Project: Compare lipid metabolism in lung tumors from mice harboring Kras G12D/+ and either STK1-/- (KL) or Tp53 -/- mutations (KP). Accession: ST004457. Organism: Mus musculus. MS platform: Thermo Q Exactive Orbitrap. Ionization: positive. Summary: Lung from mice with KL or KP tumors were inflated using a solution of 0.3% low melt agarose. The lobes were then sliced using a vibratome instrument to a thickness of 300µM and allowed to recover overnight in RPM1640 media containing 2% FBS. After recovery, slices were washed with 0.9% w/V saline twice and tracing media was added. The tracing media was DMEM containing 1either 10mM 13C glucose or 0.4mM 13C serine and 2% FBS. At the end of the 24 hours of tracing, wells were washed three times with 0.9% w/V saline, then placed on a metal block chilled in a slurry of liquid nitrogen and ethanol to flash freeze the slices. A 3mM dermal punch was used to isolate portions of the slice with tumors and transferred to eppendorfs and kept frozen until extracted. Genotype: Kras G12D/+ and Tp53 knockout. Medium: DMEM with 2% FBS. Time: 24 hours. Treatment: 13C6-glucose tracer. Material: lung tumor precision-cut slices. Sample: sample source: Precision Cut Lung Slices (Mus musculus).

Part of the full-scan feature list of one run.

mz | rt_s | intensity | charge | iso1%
755.639 | 726 | 1.4e7 | - | -
763.665 | 726 | 9.9e6 | - | -
734.569 | 727 | 2.8e9 | 1 | 45
737.578 | 727 | 6.9e8 | 1 | 40
744.601 | 727 | 3.4e7 | - | -
743.598 | 727 | 3.0e7 | - | -
1468.131 | 727 | 3.4e8 | 1 | 87
747.611 | 727 | 4.1e7 | 1 | 72
1482.089 | 727 | 3.0e7 | 1 | 93
757.645 | 727 | 1.5e7 | - | -
759.652 | 727 | 1.5e7 | 1 | 56
742.594 | 728 | 2.6e7 | - | -
756.642 | 728 | 9.6e6 | - | -
748.526 | 728 | 1.3e8 | 1 | 47
1500.135 | 729 | 3.1e7 | 1 | 93
692.522 | 729 | 8.7e6 | - | -
704.558 | 729 | 8.7e6 | 1 | 39
766.573 | 730 | 1.8e8 | 1 | 47
792.589 | 730 | 4.7e7 | 1 | 51
772.584 | 730 | 1.1e7 | 1 | 44
1458.090 | 730 | 5.0e7 | 1 | 92
1476.139 | 730 | 1.0e7 | 1 | 99
1472.049 | 731 | 8.3e6 | 1 | 93
742.574 | 732 | 8.4e7 | 1 | 44
1448.047 | 732 | 2.8e7 | 1 | 88
724.528 | 732 | 5.6e8 | 1 | 45
1502.145 | 732 | 1.9e7 | 1 | 93
706.574 | 733 | 9.7e6 | 1 | 45
768.589 | 733 | 2.0e8 | 1 | 48
700.527 | 733 | 7.8e7 | 1 | 41
1497.156 | 733 | 3.2e7 | 1 | 78
1494.147 | 734 | 3.8e7 | 1 | 92
1484.104 | 734 | 2.2e7 | 1 | 107
774.542 | 734 | 1.5e7 | 1 | 49
1451.063 | 734 | 8.4e6 | 1 | 44
1528.164 | 734 | 1.4e7 | 1 | 99
1504.157 | 734 | 1.1e7 | 1 | 91
763.594 | 735 | 5.3e8 | 1 | 41
744.590 | 735 | 9.8e7 | 1 | 44
1523.172 | 735 | 4.4e7 | 1 | 77
1520.162 | 735 | 4.1e7 | 1 | 104
771.620 | 735 | 1.7e7 | 1 | 64
775.634 | 735 | 1.4e7 | 1 | 49
770.617 | 735 | 1.0e7 | - | -
760.585 | 735 | 1.2e9 | 1 | 47
726.543 | 735 | 1.6e8 | 1 | 49
769.613 | 735 | 1.2e7 | - | -
818.605 | 735 | 1.1e7 | 1 | 55
729.553 | 736 | 1.7e7 | 1 | 40
718.538 | 737 | 1.1e8 | 1 | 45
702.543 | 737 | 2.9e7 | 1 | 43
721.548 | 737 | 2.2e7 | 1 | 37
750.543 | 738 | 9.1e7 | 1 | 48
947.779 | 738 | 3.0e7 | 1 | 62
540.535 | 739 | 3.8e7 | 1 | 33
714.618 | 739 | 3.0e7 | 1 | 53
733.621 | 739 | 2.0e7 | 1 | 36
944.769 | 739 | 2.0e7 | - | -
783.637 | 739 | 1.2e7 | 1 | 54
794.605 | 740 | 8.1e7 | 1 | 49
834.600 | 741 | 1.5e8 | 1 | 52
752.559 | 741 | 3.6e7 | 1 | 44
803.631 | 741 | 3.2e7 | 1 | 48
861.668 | 741 | 1.2e7 | 1 | 47
900.801 | 741 | 5.1e7 | 1 | 66
837.609 | 741 | 4.3e7 | 1 | 50
873.764 | 741 | 2.4e7 | - | -
770.605 | 741 | 2.3e7 | 1 | 38
792.553 | 742 | 1.2e8 | 1 | 50
795.563 | 742 | 3.1e7 | 1 | 42
748.584 | 744 | 4.9e7 | 1 | 43
810.600 | 744 | 3.8e8 | 1 | 53
813.609 | 744 | 1.6e8 | 1 | 45
751.594 | 744 | 1.5e7 | 1 | 44
1599.203 | 744 | 8.9e6 | 1 | 83
1596.193 | 745 | 8.8e6 | 1 | 94
768.553 | 746 | 3.2e8 | 1 | 49
771.563 | 746 | 3.8e7 | 1 | 41
1528.168 | 746 | 1.6e7 | 1 | 108
1554.143 | 746 | 8.5e6 | 1 | 95
1536.098 | 746 | 8.3e6 | 1 | 91
786.600 | 746 | 4.9e8 | 1 | 50
789.610 | 746 | 2.4e8 | 1 | 43
1504.167 | 746 | 3.1e7 | 1 | 94
1486.120 | 746 | 1.3e7 | 1 | 94
721.582 | 746 | 1.2e7 | - | -
718.574 | 747 | 1.1e9 | 1 | 44
745.556 | 747 | 6.6e7 | - | -
809.652 | 747 | 5.2e7 | 1 | 48
1436.141 | 747 | 4.3e7 | 1 | 82
728.606 | 747 | 1.1e7 | 1 | 49
726.599 | 747 | 8.8e6 | 1 | 52
724.593 | 747 | 7.9e6 | 1 | 49
747.563 | 748 | 2.4e7 | 1 | 33
738.542 | 748 | 1.3e7 | 1 | 53
744.553 | 748 | 1.4e8 | - | -
746.559 | 748 | 1.8e7 | - | -
676.527 | 749 | 3.2e7 | 1 | 39
1438.153 | 749 | 3.2e7 | 1 | 80
720.589 | 751 | 6.4e8 | 1 | 42
836.616 | 751 | 3.1e7 | 1 | 51
839.626 | 751 | 1.0e7 | 1 | 46
874.767 | 751 | 1.3e7 | - | -
1441.174 | 751 | 1.1e7 | 1 | 57
794.569 | 752 | 2.4e7 | 1 | 49
870.754 | 752 | 2.7e7 | 1 | 61
724.604 | 752 | 8.2e6 | 1 | 30
779.632 | 753 | 5.4e7 | 1 | 43
777.610 | 753 | 1.0e7 | 1 | 39
774.600 | 754 | 2.3e7 | 1 | 48
550.628 | 754 | 1.8e7 | 1 | 37
702.543 | 755 | 3.3e8 | 1 | 43
744.590 | 755 | 1.5e8 | 1 | 47
829.647 | 755 | 1.8e7 | 1 | 50
1404.079 | 755 | 1.1e7 | 1 | 84
824.769 | 755 | 8.9e6 | 1 | 56
754.564 | 756 | 8.8e6 | 1 | 61
706.540 | 758 | 1.0e7 | 1 | 52
746.605 | 758 | 2.1e8 | 1 | 48
709.550 | 758 | 8.6e6 | 1 | 49
704.558 | 759 | 7.1e7 | 1 | 43
770.569 | 759 | 3.4e7 | 1 | 49
815.626 | 759 | 2.6e7 | 1 | 43
812.616 | 759 | 9.6e7 | 1 | 51
680.480 | 759 | 1.4e7 | 1 | 47
663.453 | 760 | 1.6e8 | 1 | 46
776.558 | 760 | 1.1e8 | 1 | 50
759.637 | 760 | 9.4e7 | 1 | 47
818.605 | 760 | 2.9e7 | 1 | 53
682.540 | 761 | 1.8e7 | 1 | 46
566.550 | 761 | 1.6e7 | 1 | 36
685.550 | 761 | 1.3e7 | 1 | 40
548.540 | 762 | 1.9e7 | 1 | 41
762.600 | 764 | 4.3e8 | 1 | 48
765.610 | 764 | 2.5e8 | 1 | 41
794.605 | 764 | 8.5e7 | 1 | 50
794.709 | 764 | 2.1e7 | 1 | 47
752.559 | 765 | 2.9e8 | 1 | 50
778.574 | 765 | 3.4e7 | 1 | 48
820.621 | 765 | 2.0e7 | 1 | 54
728.559 | 767 | 4.8e7 | 1 | 44
770.605 | 767 | 3.1e7 | 1 | 49
661.550 | 767 | 1.5e7 | 1 | 37
732.590 | 767 | 1.3e7 | 1 | 40
658.540 | 767 | 1.2e7 | 1 | 49
558.509 | 767 | 1.1e7 | 1 | 33
526.482 | 767 | 8.8e6 | 1 | 36
523.472 | 767 | 2.2e7 | 1 | 34
950.817 | 768 | 1.9e7 | 1 | 70
822.637 | 768 | 9.9e6 | - | -
785.653 | 769 | 8.6e7 | 1 | 48
796.621 | 769 | 6.4e7 | 1 | 54
637.550 | 769 | 1.0e7 | 1 | 39
754.574 | 769 | 8.6e7 | 1 | 47
634.540 | 769 | 1.8e7 | 1 | 43
757.584 | 769 | 9.4e6 | 1 | 32
788.616 | 771 | 3.9e8 | 1 | 50
746.569 | 771 | 2.3e8 | 1 | 47
791.626 | 771 | 1.4e8 | 1 | 46
772.621 | 771 | 4.2e7 | 1 | 45
730.575 | 771 | 1.3e7 | 1 | 51
796.585 | 772 | 4.0e7 | 1 | 49
838.631 | 773 | 3.7e7 | 1 | 53
841.641 | 773 | 1.2e7 | 1 | 51
811.668 | 774 | 8.9e8 | 1 | 53
833.650 | 774 | 1.2e7 | - | -
568.566 | 776 | 1.2e7 | 1 | 42
587.534 | 776 | 8.4e6 | 1 | 40
849.764 | 777 | 8.7e7 | 1 | 56
584.524 | 777 | 2.5e7 | 1 | 36
761.652 | 777 | 1.2e7 | 1 | 47
848.760 | 777 | 1.8e7 | - | -
549.487 | 778 | 3.3e7 | 1 | 37
831.694 | 778 | 1.8e7 | - | -
552.497 | 778 | 1.0e7 | 1 | 33
846.754 | 778 | 9.1e7 | - | -
832.698 | 779 | 8.9e6 | 1 | 33
847.757 | 780 | 5.2e7 | - | -
661.550 | 780 | 4.4e7 | 1 | 37
658.540 | 780 | 4.1e7 | 1 | 45
773.652 | 780 | 1.1e7 | 1 | 50
772.585 | 780 | 9.4e6 | 1 | 52
924.783 | 781 | 1.0e8 | - | -
973.795 | 781 | 3.1e7 | - | -
817.641 | 781 | 2.6e7 | 1 | 47
787.669 | 781 | 1.0e7 | 1 | 53
814.631 | 782 | 5.6e7 | 1 | 48
970.785 | 782 | 3.2e7 | 1 | 69
923.780 | 783 | 1.9e8 | - | -
873.764 | 783 | 4.4e7 | - | -
925.786 | 783 | 3.5e7 | 1 | 19
974.798 | 783 | 1.8e7 | 1 | 38
920.770 | 783 | 1.6e8 | 1 | 66
694.649 | 783 | 1.1e7 | 1 | 52
837.684 | 784 | 1.2e7 | 1 | 58
870.754 | 784 | 3.0e7 | 1 | 56
874.767 | 784 | 2.4e7 | - | -
758.221 | 784 | 8.1e6 | 1 | 58
637.550 | 785 | 4.1e7 | 1 | 37
704.559 | 785 | 9.1e6 | 1 | 43
634.540 | 785 | 5.5e7 | 1 | 45
620.523 | 785 | 9.4e6 | 1 | 37
617.513 | 786 | 1.3e7 | 1 | 38
746.605 | 787 | 5.7e7 | 1 | 45
644.597 | 788 | 3.8e7 | 1 | 44
626.586 | 788 | 2.6e7 | 1 | 47
684.556 | 788 | 1.5e7 | 1 | 48
687.566 | 788 | 1.1e7 | 1 | 43
613.550 | 789 | 6.9e7 | 1 | 38
610.540 | 789 | 9.8e7 | 1 | 40
575.503 | 789 | 5.8e7 | 1 | 42
578.513 | 789 | 3.9e7 | 1 | 34
799.668 | 789 | 3.7e7 | 1 | 47
840.647 | 789 | 1.3e7 | - | -
748.621 | 791 | 3.2e7 | 1 | 48
565.566 | 792 | 2.0e7 | 1 | 36
730.574 | 793 | 6.4e7 | 1 | 47
780.590 | 793 | 2.8e7 | 1 | 49
663.566 | 793 | 1.8e7 | 1 | 38
660.556 | 794 | 2.3e7 | 1 | 42
772.621 | 794 | 1.7e7 | 1 | 50
690.618 | 794 | 2.0e7 | 1 | 52
928.823 | 794 | 1.0e7 | 1 | 24
664.623 | 794 | 8.6e6 | 1 | 44
926.816 | 796 | 4.8e7 | 1 | 61
824.652 | 796 | 1.9e7 | 1 | 54
790.681 | 796 | 1.9e7 | - | -
784.666 | 796 | 1.6e7 | 1 | 43
603.571 | 796 | 9.9e6 | 1 | 32
639.566 | 796 | 2.4e7 | 1 | 38
568.534 | 796 | 9.7e6 | 1 | 37
636.556 | 797 | 3.9e7 | 1 | 39
732.590 | 797 | 1.6e7 | 1 | 49
601.519 | 797 | 1.4e7 | 1 | 41
774.637 | 798 | 1.8e7 | 1 | 47
809.650 | 799 | 8.3e6 | 1 | 51
787.668 | 800 | 4.1e8 | 1 | 51
810.682 | 800 | 1.1e7 | 1 | 45
791.684 | 800 | 8.8e6 | - | -
771.637 | 801 | 8.8e6 | 1 | 44
576.571 | 803 | 9.9e6 | 1 | 48
594.581 | 803 | 9.7e6 | 1 | 43
813.684 | 803 | 1.2e9 | 1 | 52
1626.361 | 803 | 1.4e7 | 1 | 112
822.739 | 804 | 2.4e7 | 1 | 51
817.697 | 804 | 1.6e7 | 1 | 39
835.665 | 804 | 2.2e7 | 1 | 55
790.632 | 806 | 1.0e7 | 1 | 55
627.641 | 807 | 1.5e7 | 1 | 39
609.630 | 807 | 1.3e7 | 1 | 48
882.790 | 808 | 1.0e7 | 1 | 61
899.779 | 810 | 3.2e8 | 1 | 55
551.503 | 810 | 1.2e8 | 1 | 38
554.513 | 810 | 6.6e7 | 1 | 36
586.540 | 810 | 6.4e7 | 1 | 39
589.550 | 810 | 4.0e7 | 1 | 33
948.792 | 810 | 1.7e7 | - | -
904.734 | 810 | 9.2e6 | 1 | 52
896.770 | 811 | 2.6e8 | 1 | 64
946.785 | 811 | 6.2e7 | - | -
816.647 | 811 | 1.7e7 | 1 | 46
947.788 | 813 | 4.5e7 | - | -
602.586 | 813 | 2.5e7 | 1 | 38
620.597 | 814 | 2.6e7 | 1 | 43
830.708 | 815 | 8.6e6 | 1 | 50
839.700 | 816 | 9.8e7 | 1 | 56
642.545 | 818 | 4.0e7 | 1 | 43
625.519 | 818 | 9.1e6 | 1 | 52
789.684 | 819 | 5.2e7 | 1 | 51
612.556 | 819 | 3.6e7 | 1 | 42
615.566 | 819 | 2.6e7 | 1 | 38
888.801 | 819 | 1.0e7 | - | -
596.597 | 819 | 8.1e6 | 1 | 38
646.613 | 819 | 2.5e8 | 1 | 46
628.602 | 819 | 1.9e8 | 1 | 46
577.518 | 819 | 4.0e7 | 1 | 38
580.528 | 819 | 2.1e7 | 1 | 40
668.594 | 819 | 1.4e7 | 1 | 50
842.663 | 823 | 1.2e7 | 1 | 53
815.699 | 823 | 1.8e8 | 1 | 53
801.684 | 823 | 1.1e8 | 1 | 51
902.807 | 823 | 1.4e7 | - | -
686.571 | 824 | 1.3e7 | 1 | 45
618.545 | 825 | 5.1e7 | 1 | 43
601.519 | 825 | 2.5e7 | 1 | 40
880.774 | 825 | 1.9e7 | 1 | 60
951.801 | 825 | 1.1e7 | - | -
851.788 | 826 | 3.2e8 | 1 | 32
644.561 | 826 | 8.7e7 | 1 | 46
900.800 | 826 | 6.8e7 | 1 | 66
627.534 | 826 | 2.7e7 | 1 | 38
655.603 | 827 | 1.1e7 | 1 | 50
666.639 | 827 | 2.5e7 | 1 | 41
850.785 | 828 | 5.5e8 | - | -
949.795 | 828 | 5.6e7 | 1 | 56
827.700 | 828 | 1.9e7 | 1 | 50
855.740 | 828 | 1.1e7 | 1 | 58
892.678 | 830 | 9.7e6 | 1 | 42
662.571 | 832 | 3.3e7 | 1 | 40
620.561 | 834 | 3.4e7 | 1 | 40
603.534 | 834 | 3.2e7 | 1 | 41
872.770 | 835 | 4.3e8 | 1 | 61
875.779 | 835 | 3.3e8 | 1 | 56
638.571 | 835 | 2.8e7 | 1 | 43
641.581 | 835 | 1.6e7 | 1 | 42
877.725 | 835 | 1.5e7 | 1 | 62
868.679 | 835 | 1.1e7 | 1 | 62
880.735 | 835 | 1.1e7 | 1 | 54
596.561 | 838 | 1.3e7 | 1 | 35
648.628 | 838 | 6.0e7 | 1 | 52
837.764 | 838 | 1.4e7 | 1 | 53
834.754 | 838 | 1.3e7 | 1 | 58
634.613 | 838 | 8.5e6 | 1 | 49
951.820 | 839 | 9.7e6 | - | -
593.598 | 840 | 1.2e7 | 1 | 37
818.713 | 841 | 6.6e7 | 1 | 46
812.698 | 841 | 5.2e7 | 1 | 56
800.707 | 841 | 1.8e7 | 1 | 43
794.687 | 841 | 1.5e7 | 1 | 54
796.739 | 841 | 1.4e7 | 1 | 62
950.817 | 841 | 1.1e7 | - | -
822.730 | 841 | 1.1e7 | 1 | 45
840.699 | 841 | 9.9e6 | 1 | 18
629.550 | 841 | 8.1e6 | - | -
924.801 | 842 | 1.7e8 | - | -
799.749 | 842 | 2.6e7 | 1 | 59
646.577 | 842 | 1.7e7 | 1 | 40
631.603 | 844 | 1.2e7 | 1 | 43
803.700 | 844 | 9.5e6 | 1 | 48
664.587 | 844 | 8.0e6 | - | -
844.733 | 845 | 8.1e6 | 1 | 46
815.700 | 847 | 9.8e8 | 1 | 54
821.721 | 848 | 1.2e7 | - | -
1630.392 | 848 | 8.9e6 | 1 | 98
837.681 | 848 | 2.4e7 | 1 | 51
841.715 | 851 | 1.0e8 | 1 | 55
622.613 | 851 | 9.9e7 | 1 | 44
604.602 | 851 | 8.8e7 | 1 | 46
716.634 | 851 | 1.4e7 | - | -
925.800 | 852 | 1.5e8 | - | -
926.799 | 855 | 6.7e7 | 1 | 29
655.672 | 855 | 2.7e7 | 1 | 41
637.662 | 855 | 2.1e7 | 1 | 41
648.629 | 856 | 3.5e8 | 1 | 48
630.618 | 856 | 2.9e8 | 1 | 45
670.610 | 856 | 1.9e7 | 1 | 49
1296.251 | 856 | 9.2e6 | 1 | 94
923.789 | 858 | 7.6e7 | - | -
922.786 | 860 | 1.1e8 | - | -
820.733 | 860 | 1.6e7 | 1 | 51
666.618 | 861 | 7.0e7 | 1 | 47
614.572 | 861 | 1.5e7 | 1 | 40
617.582 | 861 | 1.5e7 | 1 | 36
579.535 | 861 | 2.3e7 | 1 | 39
582.545 | 861 | 2.0e7 | 1 | 34
844.679 | 862 | 1.0e7 | 1 | 53
908.807 | 862 | 9.4e6 | - | -
537.524 | 864 | 4.6e7 | 1 | 39
555.535 | 864 | 3.5e7 | 1 | 38
572.561 | 864 | 2.8e7 | 1 | 39
656.634 | 870 | 2.5e7 | 1 | 50
975.811 | 870 | 1.2e7 | 1 | 49
817.715 | 871 | 8.8e7 | 1 | 54
674.644 | 871 | 4.2e7 | 1 | 46
624.629 | 871 | 3.7e7 | 1 | 46
640.587 | 871 | 2.0e7 | 1 | 38
972.801 | 872 | 1.9e7 | 1 | 70
605.550 | 872 | 1.7e7 | 1 | 42
852.648 | 873 | 1.3e7 | 1 | 50
770.681 | 873 | 8.3e6 | - | -
668.655 | 873 | 2.5e7 | 1 | 46
598.577 | 875 | 1.5e7 | 1 | 41
581.550 | 875 | 1.3e7 | 1 | 42
563.540 | 875 | 1.3e7 | 1 | 35
843.731 | 875 | 1.0e7 | 1 | 53
648.593 | 875 | 8.3e6 | 1 | 41
829.715 | 875 | 3.0e7 | 1 | 57
650.644 | 877 | 1.1e8 | 1 | 48
636.629 | 879 | 3.8e7 | 1 | 47
618.618 | 879 | 3.3e7 | 1 | 47
894.695 | 880 | 1.2e7 | - | -
672.592 | 880 | 1.1e7 | 1 | 48
646.577 | 880 | 9.6e6 | 1 | 42
903.801 | 881 | 1.7e7 | - | -
903.741 | 884 | 8.2e6 | - | -
870.695 | 884 | 9.2e6 | - | -
898.784 | 886 | 2.2e8 | - | -
902.799 | 886 | 6.1e7 | - | -
926.817 | 886 | 4.9e7 | 1 | 67
857.778 | 886 | 2.3e7 | 1 | 33
860.770 | 886 | 1.3e7 | - | -
952.827 | 887 | 8.2e6 | - | -
856.775 | 889 | 3.9e7 | - | -
836.801 | 889 | 1.3e7 | - | -
829.777 | 889 | 1.1e7 | - | -
863.780 | 889 | 1.1e7 | - | -
825.764 | 891 | 2.1e8 | 1 | 53
822.755 | 891 | 1.7e8 | 1 | 56
835.797 | 891 | 1.9e7 | - | -
837.804 | 891 | 1.6e7 | 1 | 55
